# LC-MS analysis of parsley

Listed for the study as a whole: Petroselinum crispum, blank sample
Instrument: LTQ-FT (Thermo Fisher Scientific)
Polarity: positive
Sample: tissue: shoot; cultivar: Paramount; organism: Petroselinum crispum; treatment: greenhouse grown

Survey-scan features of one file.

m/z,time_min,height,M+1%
315.7355,9.80,3.2e4,-
169.0459,9.80,3.0e4,-
690.6564,9.82,1.3e5,-
197.0405,9.82,1.1e5,-
502.2996,9.82,5.6e4,-
315.7333,9.82,5.1e4,-
425.0230,9.82,3.9e4,-
285.9717,9.82,3.3e4,-
447.4266,9.82,3.1e4,-
371.9572,9.82,2.9e4,-
199.0380,9.82,2.6e4,-
192.0618,9.85,7.1e4,-
381.0509,9.85,5.7e4,-
736.6620,9.85,4.8e4,-
356.4617,9.85,4.7e4,-
281.9937,9.85,4.5e4,-
442.0085,9.85,4.1e4,-
283.0259,9.85,4.0e4,-
151.0352,9.85,4.0e4,-
394.6586,9.85,3.5e4,-
266.0164,9.88,8.7e4,-
850.0259,9.88,7.2e4,-
356.4730,9.88,6.8e4,-
296.9703,9.88,4.5e4,-
208.0386,9.88,3.3e4,-
299.0034,9.88,3.2e4,-
276.2672,9.88,3.0e4,-
353.9464,9.88,2.6e4,-
480.4608,9.92,1.3e5,-
442.0258,9.92,7.7e4,-
409.2822,9.92,6.8e4,-
356.4697,9.92,5.5e4,-
381.0554,9.92,5.2e4,-
334.8693,9.92,5.2e4,-
410.9506,9.92,3.4e4,-
243.0005,9.92,3.2e4,-
239.9661,9.92,2.7e4,-
736.6993,9.95,1.3e5,-
552.5283,9.95,1.3e5,-
1105.0329,9.95,9.9e4,-
151.0348,9.95,7.8e4,-
920.8681,9.95,7.6e4,-
483.9043,9.95,7.3e4,-
1227.8081,9.95,6.7e4,-
167.0122,9.95,5.9e4,-
208.0393,9.95,5.9e4,-
613.9385,9.95,4.4e4,-
526.2418,9.95,4.3e4,-
334.8722,9.95,4.3e4,-
442.0408,9.95,4.0e4,-
356.4848,9.95,4.0e4,-
460.4432,9.95,4.0e4,-
218.9835,9.95,3.7e4,-
409.2973,9.95,3.4e4,-
190.0022,9.95,3.4e4,-
315.7421,9.95,2.7e4,-
185.0228,9.95,2.7e4,-
210.0723,9.95,2.6e4,-
257.9771,9.98,1.3e5,25
480.4690,9.98,1.3e5,-
552.5367,9.98,1.0e5,-
197.0406,9.98,9.2e4,23
334.8743,9.98,8.7e4,-
356.4794,9.98,8.7e4,-
850.0387,9.98,8.7e4,-
442.0323,9.98,8.3e4,-
409.2902,9.98,7.9e4,-
381.0633,9.98,6.8e4,-
315.7393,9.98,6.0e4,-
439.9318,9.98,5.5e4,-
502.3083,9.98,5.5e4,-
167.0128,9.98,5.2e4,-
234.9612,9.98,4.1e4,-
394.9732,9.98,4.1e4,-
394.6736,9.98,4.0e4,-
190.0015,9.98,3.0e4,-
273.9545,9.98,2.8e4,-
1348.9179,9.98,2.7e4,-
690.6370,10.02,1.3e5,-
241.9996,10.02,1.2e5,-
442.0124,10.02,1.0e5,-
1105.0015,10.02,1.0e5,-
409.2710,10.02,9.0e4,-
381.0471,10.02,7.9e4,-
334.8589,10.02,6.9e4,-
315.7258,10.02,6.2e4,-
425.0138,10.02,4.6e4,-
369.9242,10.02,4.5e4,-
394.6541,10.02,4.2e4,-
169.0453,10.02,3.6e4,-
285.9718,10.02,3.4e4,-
439.4389,10.02,2.7e4,-
736.7155,10.05,8.7e4,-
526.2336,10.05,7.3e4,-
581.6276,10.05,6.6e4,-
480.4744,10.05,5.5e4,-
650.0526,10.05,5.1e4,-
552.5452,10.05,4.6e4,-
381.0671,10.05,4.2e4,-
334.8792,10.05,3.9e4,-
480.4619,10.05,3.9e4,-
243.9971,10.05,2.7e4,-
299.0037,10.05,2.7e4,-
283.0261,10.08,2.9e4,-
1113.4467,10.08,2.6e4,-
649.9978,10.11,4.8e4,-
552.5073,10.11,2.7e4,-
526.2111,10.17,4.3e4,-
690.6462,10.17,2.9e4,-
661.6854,10.74,2.6e4,-
694.6805,10.77,6.7e4,-
703.6664,10.77,4.0e4,64
862.6035,10.77,3.8e4,25
829.6083,10.77,3.2e4,50
618.7058,10.77,2.6e4,-
878.5770,10.81,1.3e5,36
962.5390,10.81,7.7e4,30
669.6728,10.81,6.5e4,50
610.7190,10.81,6.5e4,-
668.6737,10.81,5.6e4,-
526.7577,10.81,5.5e4,-
442.7960,10.81,5.4e4,-
753.6340,10.81,5.3e4,-
585.7112,10.81,5.1e4,37
778.6415,10.81,4.8e4,25
754.6335,10.81,4.7e4,19
837.5956,10.81,4.7e4,73
1048.4979,10.81,4.6e4,31
584.7120,10.81,4.3e4,-
752.6351,10.81,4.2e4,-
546.7278,10.81,3.9e4,-
696.6786,10.81,3.7e4,-
745.6473,10.81,3.7e4,51
630.6889,10.81,3.6e4,-
619.7049,10.81,3.6e4,32
1046.5001,10.81,3.5e4,55
714.6500,10.81,3.5e4,-
787.6276,10.81,3.4e4,52
882.5731,10.81,3.3e4,-
798.6117,10.81,3.3e4,-
946.5646,10.81,3.2e4,32
612.7170,10.81,3.1e4,-
660.6867,10.81,3.1e4,-
1132.4579,10.81,2.7e4,-
921.5573,10.81,2.7e4,66
1006.5172,10.81,2.7e4,-
528.7556,10.81,2.5e4,-
274.8734,10.84,3.2e4,-
462.7662,10.84,3.0e4,-
526.2232,10.84,2.9e4,-
802.5698,10.91,7.4e4,-
970.4936,10.91,4.1e4,-
717.6091,10.91,3.0e4,-
634.6474,10.94,9.9e4,-
550.6861,10.94,9.8e4,7
581.6213,10.94,4.6e4,-
890.4902,10.94,4.2e4,31
526.2298,10.94,4.1e4,-
650.0411,10.94,3.9e4,-
591.6678,10.94,3.4e4,48
675.6288,10.94,3.3e4,60
613.9333,10.94,3.2e4,-
480.4713,10.94,3.1e4,-
736.7167,10.94,2.7e4,-
466.7247,10.96,9.3e4,-
298.8018,10.96,5.5e4,-
526.2178,10.96,4.2e4,-
258.8478,10.96,3.1e4,-
976.4492,10.96,3.0e4,-
212.8415,10.96,2.9e4,-
593.6468,10.96,2.8e4,-
720.5881,10.96,2.7e4,-
762.5674,10.96,2.6e4,55
635.6276,10.96,2.6e4,-
554.6441,10.99,1.3e5,-
638.6057,10.99,1.1e5,-
722.5669,10.99,9.4e4,18
470.6828,10.99,8.1e4,-
382.7632,10.99,7.2e4,-
806.5292,10.99,7.1e4,28
640.6035,10.99,5.7e4,-
432.7270,10.99,5.5e4,-
556.6424,10.99,5.2e4,-
212.8424,10.99,5.0e4,-
613.9174,10.99,3.4e4,-
678.6070,10.99,3.2e4,59
594.6457,10.99,3.2e4,62
636.6267,10.99,3.0e4,66
472.6811,10.99,3.0e4,-
532.7140,10.99,2.9e4,-
812.4850,10.99,2.8e4,-
736.6986,10.99,2.8e4,-
974.4507,10.99,2.7e4,38
616.6753,11.02,3.4e4,-
448.7525,11.02,3.2e4,-
590.6689,11.02,2.7e4,-
716.6105,11.05,1.1e5,-
800.5722,11.05,9.9e4,26
718.6084,11.05,9.0e4,12
650.0281,11.05,4.1e4,-
759.5907,11.05,3.1e4,55
700.6370,11.05,2.8e4,-
674.6298,11.05,2.6e4,-
168.9294,11.05,2.6e4,-
884.5333,11.07,6.1e4,35
968.4957,11.07,4.0e4,-
630.6704,11.07,3.9e4,-
1054.4549,11.07,3.4e4,-
629.6715,11.07,2.9e4,-
757.6113,11.07,2.6e4,-
798.5958,11.11,2.7e4,-
755.6131,11.11,2.5e4,-
581.5969,11.14,5.5e4,-
526.2081,11.14,5.4e4,-
274.8731,11.14,4.1e4,-
480.4520,11.14,4.0e4,-
613.9063,11.14,3.8e4,-
862.6032,11.14,3.5e4,33
736.6824,11.14,3.3e4,-
794.7115,11.17,3.5e4,-
703.6668,11.17,3.4e4,61
504.8716,11.17,3.2e4,-
542.8276,11.17,3.0e4,-
710.7501,11.17,2.7e4,-
660.6863,11.17,2.6e4,-
711.6528,11.20,8.0e4,-
442.7960,11.20,6.2e4,-
837.5959,11.20,5.9e4,-
358.8347,11.20,4.7e4,-
798.6112,11.20,3.9e4,-
963.5378,11.20,3.4e4,-
526.1775,11.20,3.4e4,-
878.6736,11.20,3.0e4,-
336.9489,11.20,2.8e4,-
753.6837,11.20,2.8e4,-
528.7553,11.20,2.8e4,-
871.5887,11.20,2.7e4,-
946.5648,11.20,2.7e4,-
610.7191,11.24,7.4e4,-
753.6342,11.24,7.0e4,-
526.7576,11.24,7.0e4,-
879.5774,11.24,6.6e4,-
694.6806,11.24,6.3e4,-
752.6351,11.24,5.9e4,-
754.6335,11.24,5.6e4,47
838.5946,11.24,5.5e4,47
778.6420,11.24,5.1e4,-
1046.5002,11.24,5.1e4,-
274.8733,11.24,4.4e4,-
612.7171,11.24,4.1e4,-
836.5969,11.24,3.8e4,-
168.9300,11.24,3.8e4,-
921.5574,11.24,3.7e4,93
736.6517,11.24,3.7e4,-
744.6485,11.24,3.6e4,75
780.6405,11.24,3.6e4,-
787.6283,11.24,3.2e4,73
552.4935,11.24,3.1e4,-
1132.4607,11.24,3.0e4,-
444.7942,11.24,2.9e4,-
1005.5195,11.24,2.6e4,90
661.6861,11.24,2.6e4,68
526.2134,11.27,5.5e4,-
480.4593,11.27,4.1e4,-
690.6431,11.27,3.5e4,-
480.4266,11.31,3.1e4,-
342.8186,11.34,1.3e5,-
716.6202,11.34,1.3e5,-
800.5824,11.34,1.1e5,27
632.6591,11.34,9.9e4,22
718.6182,11.34,9.3e4,-
678.6645,11.34,8.9e4,-
884.5429,11.34,7.3e4,34
596.7013,11.34,6.7e4,-
968.5049,11.34,6.1e4,-
258.8573,11.34,5.8e4,-
466.7343,11.34,5.7e4,-
382.7726,11.34,5.1e4,-
797.5994,11.34,4.1e4,-
1052.4651,11.34,4.1e4,-
552.5178,11.34,3.1e4,-
426.7800,11.34,3.1e4,-
799.5970,11.34,3.1e4,-
588.6939,11.34,2.9e4,-
924.5376,11.34,2.9e4,48
1105.0056,11.34,2.9e4,-
550.6955,11.34,2.8e4,-
296.8132,11.34,2.8e4,-
759.5994,11.34,2.8e4,-
344.8166,11.34,2.8e4,-
674.6395,11.34,2.7e4,-
706.6505,11.34,2.7e4,-
442.0161,11.34,2.6e4,-
700.6469,11.34,2.6e4,-
970.5026,11.37,6.3e4,-
630.6755,11.37,6.3e4,47
671.6569,11.37,5.7e4,14
629.6765,11.37,5.2e4,-
672.6559,11.37,5.2e4,-
840.5788,11.37,5.1e4,64
581.5961,11.37,4.9e4,-
756.6170,11.37,4.8e4,69
1054.4642,11.37,4.7e4,-
680.6624,11.37,4.7e4,-
526.2071,11.37,4.6e4,-
548.6976,11.37,4.4e4,-
510.7414,11.37,3.9e4,-
480.4501,11.37,3.6e4,-
755.6191,11.37,3.6e4,-
843.5607,11.37,3.2e4,-
1138.4256,11.37,2.9e4,-
804.5778,11.37,2.8e4,-
762.6251,11.37,2.6e4,-
714.6377,11.40,4.6e4,73
713.6373,11.40,4.0e4,-
528.7558,11.40,2.8e4,-
206.8852,11.42,1.3e5,-
669.6731,11.42,9.5e4,55
668.6739,11.42,8.7e4,-
585.7111,11.42,6.8e4,40
526.1882,11.42,6.0e4,-
462.7663,11.42,5.4e4,-
1047.4998,11.42,2.8e4,-
618.7063,11.42,2.7e4,-
839.5939,11.42,2.5e4,-
962.5386,11.45,1.1e5,-
630.6892,11.45,7.1e4,-
584.7121,11.45,6.2e4,-
581.5743,11.45,6.1e4,-
1048.4987,11.45,6.0e4,-
208.8841,11.45,5.5e4,-
696.6790,11.45,3.7e4,-
458.7619,11.45,3.5e4,-
759.7054,11.45,2.8e4,-
964.5369,11.47,9.9e4,-
546.7280,11.47,6.7e4,-
526.1973,11.47,6.1e4,-
480.4424,11.47,4.5e4,-
168.9297,11.47,3.9e4,-
664.6585,11.47,3.9e4,-
966.5362,11.47,3.7e4,-
621.6790,11.47,3.6e4,-
755.6315,11.47,3.2e4,-
1050.4981,11.47,2.9e4,-
1004.5198,11.47,2.7e4,-
294.8435,11.47,2.7e4,-
442.0078,11.47,2.6e4,-
874.5604,11.47,2.5e4,-
618.6617,11.50,1.1e5,-
616.6643,11.50,1.0e5,-
532.7028,11.50,1.0e5,-
870.5464,11.50,9.3e4,-
702.6236,11.50,9.0e4,-
700.6262,11.50,8.3e4,-
784.5877,11.50,7.9e4,-
786.5849,11.50,7.6e4,11
364.7798,11.50,7.5e4,-
189.1596,11.50,7.3e4,-
868.5483,11.50,7.0e4,-
622.6776,11.50,4.9e4,43
189.1589,11.50,4.9e4,-
706.6392,11.50,4.5e4,69
790.6010,11.50,4.3e4,62
378.8049,11.50,4.1e4,-
748.6199,11.50,4.1e4,-
954.5088,11.50,3.9e4,-
872.5433,11.50,3.8e4,-
704.6215,11.50,3.8e4,-
665.6576,11.50,3.8e4,-
952.5100,11.50,3.8e4,-
663.6597,11.50,3.7e4,-
620.6601,11.50,2.7e4,-
1038.4699,11.50,2.7e4,-
674.7443,11.50,2.6e4,66
448.7413,11.53,9.7e4,-
534.7006,11.53,7.7e4,-
280.8184,11.53,5.8e4,-
450.7390,11.53,5.1e4,-
208.8836,11.53,4.2e4,-
409.2775,11.53,3.3e4,-
334.8626,11.53,3.2e4,-
536.6981,11.53,2.7e4,-
632.7629,11.53,2.7e4,-
189.1598,11.56,8.7e4,-
433.8457,11.56,5.7e4,-
583.7582,11.56,4.2e4,-
415.8351,11.56,3.3e4,-
302.9879,11.59,1.2e5,-
376.8952,11.59,6.3e4,-
292.9338,11.59,5.4e4,-
649.9915,11.59,5.3e4,-
265.9229,11.59,4.8e4,-
690.6139,11.59,3.9e4,-
736.6525,11.59,3.8e4,-
293.9179,11.59,3.4e4,-
342.0099,11.62,6.8e4,-
219.0265,11.62,4.7e4,-
208.9726,11.62,3.8e4,-
379.9657,11.65,1.2e5,-
393.9813,11.67,5.9e4,-
